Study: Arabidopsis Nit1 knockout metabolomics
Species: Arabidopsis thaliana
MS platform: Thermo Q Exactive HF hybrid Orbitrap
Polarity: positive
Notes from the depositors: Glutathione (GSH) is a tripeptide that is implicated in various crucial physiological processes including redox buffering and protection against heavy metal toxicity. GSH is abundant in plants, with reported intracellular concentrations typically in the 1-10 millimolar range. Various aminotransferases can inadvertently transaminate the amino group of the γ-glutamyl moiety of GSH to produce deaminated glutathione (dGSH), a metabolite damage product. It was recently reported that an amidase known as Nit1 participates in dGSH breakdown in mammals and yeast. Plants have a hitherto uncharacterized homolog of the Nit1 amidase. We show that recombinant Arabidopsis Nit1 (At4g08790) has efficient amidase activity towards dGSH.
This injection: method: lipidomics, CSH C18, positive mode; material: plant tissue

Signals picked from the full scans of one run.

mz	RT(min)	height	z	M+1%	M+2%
792.4905	1.15	2.1e6	1	45	12
184.0998	1.15	1.1e6	1	11	-
613.4108	1.15	7.8e5	1	30	-
820.5222	1.15	5.0e5	1	49	16
466.2935	1.15	1.0e6	1	26	-
478.2936	1.17	5.0e5	1	30	-
130.1592	1.18	3.4e6	-	-	-
444.3089	1.19	1.2e6	1	22	-
486.3563	1.19	7.7e5	1	22	-
421.2328	1.19	5.5e5	1	33	-
579.2936	1.20	4.0e6	1	35	8
317.1153	1.20	2.9e6	1	17	6
366.2643	1.20	1.8e6	1	25	-
163.1331	1.20	1.4e6	-	-	-
409.2741	1.21	2.9e6	1	28	6
323.1971	1.21	5.9e5	-	-	-
674.4405	1.22	2.2e6	1	36	-
121.0286	1.22	5.4e5	-	-	-
295.2274	1.22	6.3e5	1	25	-
247.2272	1.23	1.5e6	1	17	-
264.2536	1.23	7.1e5	-	-	-
395.2774	1.25	3.1e6	1	25	-
488.2755	1.25	2.9e6	1	27	-
418.3532	1.25	1.9e6	1	20	-
510.2574	1.25	1.3e6	1	26	-
390.3220	1.25	1.0e6	1	21	-
355.2849	1.25	9.0e5	1	21	-
373.2954	1.26	6.9e5	1	29	-
471.3801	1.28	8.0e5	1	32	-
1045.0779	1.31	5.0e6	2	117	-
572.3955	1.31	1.3e6	1	42	-
1044.8274	1.32	2.1e6	-	-	-
507.2724	1.32	1.0e6	1	27	-
337.2014	1.32	6.5e5	1	22	-
529.3286	1.32	5.9e5	-	-	-
690.4355	1.32	8.5e5	1	39	6
260.2378	1.33	4.8e5	1	31	-
1048.5814	1.34	1.1e6	2	100	-
1048.8323	1.35	1.3e6	2	69	-
353.1964	1.35	4.9e5	-	-	-
